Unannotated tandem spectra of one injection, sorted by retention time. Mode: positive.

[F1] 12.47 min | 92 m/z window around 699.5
Strong [>15%]: [489.659, 552.725, 569.635, 586.764, 587.011, 591.601, 593.708, 602.642, 606.597, 636.910, 654.631, 666.673, 690.164, 731.399]

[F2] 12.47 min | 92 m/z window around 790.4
Strong [>15%]: [606.696, 621.719, 626.634, 638.578, 644.700, 647.640, 655.575, 658.555, 665.706, 678.651, 687.605, 701.553, 701.815, 728.610]

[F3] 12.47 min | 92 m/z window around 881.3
Strong [>15%]: [637.658, 656.587, 659.523, 666.584, 703.611, 704.573, 719.555, 726.604, 728.531, 739.045, 749.017, 769.541, 783.463, 814.527]

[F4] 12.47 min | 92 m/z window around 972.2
Strong [>15%]: [634.694, 726.509, 730.517, 736.512, 770.422, 778.520, 778.920, 787.535, 790.537, 795.590, 822.543, 828.588, 833.481, 869.552]

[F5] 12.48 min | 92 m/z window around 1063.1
Strong [>15%]: [742.681, 757.740, 758.517, 820.573, 832.572, 833.568, 834.514, 837.503, 853.523, 909.416, 918.432, 925.488, 934.489, 1107.540]

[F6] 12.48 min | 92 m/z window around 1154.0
Strong [>15%]: [804.603, 814.465, 897.458, 900.432, 907.520, 908.564, 912.499, 937.450, 942.423, 950.420, 966.383, 981.440, 1026.471, 1049.481]

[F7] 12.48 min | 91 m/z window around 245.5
Strong [>15%]: [149.021, 182.959, 205.083, 207.030, 214.914, 217.104, 223.061, 223.985, 239.088, 269.956, 271.953, 273.951, 279.156, 281.046]

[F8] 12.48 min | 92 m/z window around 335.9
Strong [>15%]: [281.048, 282.048, 283.047, 297.079, 298.079, 299.069, 301.138, 308.085, 313.901, 360.885]
Weak [<15%]: [258.863, 272.876, 335.216, 355.068]

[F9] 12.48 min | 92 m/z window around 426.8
Strong [>15%]: [214.914, 371.791, 375.794, 385.817, 399.341, 404.786, 421.323, 425.211, 430.883, 441.800, 442.802, 443.796, 445.793, 449.789]

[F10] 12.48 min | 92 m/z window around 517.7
Strong [>15%]: [371.790, 441.799, 442.799, 443.796, 445.793, 446.796, 449.788, 459.812, 482.823]
Weak [<15%]: [404.790, 439.805, 447.792, 463.803, 486.819]

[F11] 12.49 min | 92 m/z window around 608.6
Strong [>15%]: [160.131, 355.069, 440.293, 451.734, 506.744, 515.728, 545.654, 556.719, 567.753, 573.406, 575.712, 583.754, 595.390, 610.174]

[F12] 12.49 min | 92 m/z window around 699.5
Strong [>15%]: [494.714, 528.727, 560.687, 574.664, 575.671, 575.762, 583.703, 605.665, 611.663, 617.139, 623.724, 640.707, 644.653, 647.624]

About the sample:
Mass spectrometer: TripleTOF 6600
